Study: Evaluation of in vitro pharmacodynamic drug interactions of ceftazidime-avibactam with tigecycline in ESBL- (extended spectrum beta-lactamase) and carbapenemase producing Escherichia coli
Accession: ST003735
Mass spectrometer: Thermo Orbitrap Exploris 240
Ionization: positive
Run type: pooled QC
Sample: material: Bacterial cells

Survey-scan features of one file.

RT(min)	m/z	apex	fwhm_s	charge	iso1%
9.07	144.0629	7.0e5	10	-	-
9.07	673.4231	6.6e5	11	-	-
9.07	147.1126	6.3e5	75	-	-
9.07	502.2498	6.0e5	8	-	-
9.07	477.2548	5.9e5	11	-	-
9.07	254.1214	5.8e5	4	-	-
9.09	244.1290	2.0e6	6	-	-
9.09	421.2551	1.5e6	9	1	22
9.09	84.0442	7.1e5	12	-	-
9.09	381.1741	5.7e5	7	-	-
9.10	124.0787	1.4e6	9	-	-
9.10	384.1736	1.3e6	20	-	-
9.10	531.2766	1.2e6	6	-	-
9.10	122.0453	1.1e6	5	-	-
9.10	193.1314	8.3e5	10	-	-
9.10	596.3026	7.7e5	13	-	-
9.10	70.0638	7.6e5	9	-	-
9.10	83.0602	5.9e5	6	-	-
9.12	556.2715	7.4e5	7	-	-
9.12	712.3609	7.1e5	7	-	-
9.12	218.1151	6.3e5	7	-	-
9.14	301.1502	2.0e6	10	1	18
9.14	414.1978	1.9e6	10	1	19
9.14	283.1397	1.5e6	11	-	-
9.14	473.2346	1.5e6	7	-	-
9.14	289.1867	7.4e5	7	-	-
9.14	184.0715	6.8e5	8	-	-
9.14	260.1603	6.3e5	8	-	-
9.15	287.1032	1.0e6	14	-	-
9.15	505.2318	9.7e5	18	-	-
9.17	424.2074	2.2e6	6	1	20
9.17	189.0868	5.7e5	17	-	-
9.18	217.1291	1.8e6	10	-	-
9.18	359.1921	1.3e6	12	1	23
9.20	521.2810	4.1e6	5	1	20
9.20	368.2287	2.0e6	11	1	18
9.20	134.0810	1.9e6	15	-	-
9.20	148.0602	1.1e6	6	-	-
9.20	86.0599	1.1e6	13	-	-
9.20	306.1655	8.4e5	10	-	-
9.20	262.1416	8.1e5	5	-	-
9.20	98.0599	6.1e5	15	-	-
9.21	622.3285	8.1e5	6	-	-
9.21	458.2240	5.8e5	8	-	-
9.23	475.2393	3.2e6	11	1	23
9.23	237.0901	6.9e5	10	-	-
9.23	428.2136	5.8e5	12	-	-
9.24	322.1427	2.6e6	11	1	13
9.24	176.1028	1.2e6	14	-	-
9.26	70.0650	5.0e6	8	-	-
9.26	357.1765	3.9e6	10	1	17
9.26	589.3658	2.5e6	10	1	30
9.26	122.0994	6.3e5	5	-	-
9.26	284.1319	6.0e5	9	-	-
9.26	474.2552	5.9e5	6	-	-
9.27	334.1393	2.0e6	7	1	16
9.27	318.1655	1.7e6	14	-	-
9.27	349.1503	1.1e6	7	1	14
9.27	345.1877	1.0e6	7	-	-
9.27	271.1510	8.0e5	6	-	-
9.27	146.0810	7.9e5	18	-	-
9.29	502.3341	5.5e6	9	1	26
9.29	102.0548	3.6e6	18	-	-
9.29	403.1754	2.8e6	7	1	15
9.29	239.1024	2.1e6	6	1	14
9.29	487.2504	1.1e6	11	1	29
9.29	455.2244	8.2e5	9	1	23
9.32	460.3124	1.0e6	21	1	25
9.32	398.2393	7.9e5	18	1	21
9.32	287.1168	5.6e5	13	-	-
9.34	388.1509	2.2e6	13	1	24
9.34	332.1812	1.9e6	7	-	-
9.34	386.1918	1.4e6	9	1	22
9.34	122.0781	1.1e6	13	-	-
9.34	383.2033	1.1e6	11	1	21
9.35	724.3725	9.3e5	10	1	35
9.37	444.3175	1.6e6	11	1	24
9.37	581.2954	7.1e5	6	1	44
9.38	247.1286	5.2e6	6	-	-
9.38	182.0922	4.6e6	13	1	8
9.40	133.1050	9.6e5	107	-	-
9.40	289.0903	8.6e5	9	-	-
9.40	482.2349	5.9e5	8	1	19
9.40	685.3504	5.9e5	11	1	33
9.40	421.1746	5.7e5	13	-	-
9.40	408.1850	5.5e5	7	-	-
9.41	199.1075	1.6e6	11	1	12
9.41	249.0980	1.4e6	11	-	-
9.41	439.1932	5.5e5	7	-	-
9.43	303.1448	9.1e5	14	-	-
9.43	456.3175	8.0e5	13	-	-
9.43	75.0261	8.0e5	11	-	-
9.44	86.0963	5.8e6	11	-	-
9.44	74.0599	3.1e6	20	-	-
9.44	265.1292	2.1e6	11	1	14
9.44	386.2030	1.5e6	10	1	16
9.44	188.0350	7.1e5	8	-	-
9.44	198.1235	6.2e5	14	-	-
9.46	287.1478	9.9e5	8	-	-
9.46	149.0265	9.2e5	13	-	-
9.46	487.2029	8.9e5	6	-	-
9.47	393.2493	3.2e6	9	1	22
9.47	304.1500	1.5e6	7	1	13
9.47	467.2608	1.2e6	7	1	20
9.47	325.1503	7.4e5	16	-	-
9.49	279.1448	4.7e6	10	1	13
9.49	487.2393	7.3e5	12	1	26
9.51	345.1765	2.8e6	7	1	15
9.51	476.2825	6.0e5	9	-	-
9.52	475.2393	1.8e6	12	1	26
9.52	183.1126	1.3e6	6	1	9
9.54	440.2247	1.9e6	7	1	21
9.54	222.0759	8.1e5	7	-	-
9.54	269.1104	7.1e5	6	-	-
9.55	261.0901	5.3e6	6	1	10
9.55	431.2132	1.6e6	18	1	20
9.55	368.1925	8.3e5	8	1	17
9.55	375.1693	5.4e5	8	1	32
9.57	150.0581	4.0e6	6	-	-
9.57	642.3081	1.1e6	7	1	30
9.57	495.2556	8.7e5	11	1	24
9.57	315.1771	8.2e5	7	-	-
9.58	244.1289	5.2e6	7	1	11
9.58	465.2009	4.2e6	7	1	21
9.58	449.2138	3.3e6	7	1	19
9.58	373.2554	2.4e6	9	1	16
9.58	189.1232	2.4e6	28	1	7
9.58	302.1819	1.8e6	10	1	11
9.58	301.0825	1.1e6	11	-	-
9.58	459.2445	8.5e5	9	1	19
9.58	315.0676	7.1e5	7	-	-
9.60	558.2874	3.0e6	8	1	25
9.60	180.0864	2.3e6	6	-	-
9.60	362.1919	1.3e6	8	1	17
9.60	506.2967	1.1e6	19	1	34
9.60	104.0527	7.8e5	7	-	-
9.60	652.2928	7.2e5	8	1	28
9.61	736.3610	2.6e6	16	-	-
9.61	303.1295	8.3e5	8	1	12
9.61	721.3136	6.5e5	10	-	-
9.63	253.0929	5.7e5	9	-	-
9.64	543.2766	9.1e5	10	-	-
9.64	350.1377	5.6e5	11	-	-
9.66	72.0806	5.0e6	34	1	6
9.66	265.0850	1.3e6	8	-	-
9.66	148.0603	6.0e5	9	-	-
9.66	380.1482	5.7e5	13	-	-
9.68	120.0806	1.8e6	75	-	-
9.68	488.2345	1.1e6	7	1	24
9.68	656.3240	1.0e6	8	1	23
9.68	737.3644	9.3e5	16	-	-
9.68	289.1502	7.6e5	14	-	-
9.68	536.2374	5.5e5	5	-	-
9.69	86.0963	5.8e6	10	-	-
9.69	239.1024	2.5e6	7	1	12
9.69	416.2136	1.1e6	10	1	25
9.69	390.1867	7.8e5	10	-	-
9.71	355.1973	2.3e6	12	1	20
9.71	501.3137	1.1e6	9	1	20
9.71	227.1388	7.1e5	15	-	-
9.72	244.1653	2.0e6	14	-	-
9.74	150.0581	3.8e6	17	-	-
9.74	318.1655	2.8e6	17	1	19
9.74	575.3025	7.8e5	6	1	22
9.74	683.3345	5.4e5	12	-	-
9.75	511.2504	3.4e6	38	-	-
9.75	553.8005	2.1e6	9	2	57
9.75	340.1869	1.8e6	7	1	18
9.75	241.1181	1.2e6	7	-	-
9.75	259.1420	1.2e6	6	-	-
9.75	342.1656	6.9e5	23	-	-
9.75	576.2867	5.7e5	10	1	24
9.77	203.1137	1.9e6	6	-	-
9.77	430.1928	9.2e5	7	-	-
9.77	192.0865	8.0e5	24	-	-
9.78	287.1710	3.9e6	11	-	-
9.78	328.1975	1.9e6	7	1	21
9.78	331.1720	1.7e6	6	-	-
9.78	206.1021	1.3e6	8	-	-
9.80	357.1877	2.6e6	6	1	14
9.80	311.1347	8.6e5	7	-	-
9.80	427.1818	8.5e5	12	1	26
9.80	243.1450	7.4e5	16	-	-
9.81	288.2027	4.2e6	9	1	12
9.81	203.1024	2.4e6	9	1	8
9.81	536.3184	1.4e6	9	1	23
9.81	512.2542	9.3e5	31	-	-
9.81	274.1395	9.0e5	10	1	14
9.81	301.1503	6.7e5	9	-	-
9.83	246.1446	2.7e6	10	1	13
9.83	303.1659	1.5e6	8	1	14
9.83	304.1499	1.4e6	8	1	14
9.83	626.3130	1.3e6	14	-	-
9.83	617.3606	9.4e5	10	1	25
9.83	269.1506	9.2e5	10	-	-
9.83	193.6299	6.6e5	11	-	-
9.83	288.1743	5.7e5	11	-	-
9.84	74.0599	1.8e6	6	-	-
9.84	598.3186	1.0e6	12	1	32
9.86	90.0548	4.9e6	8	-	-
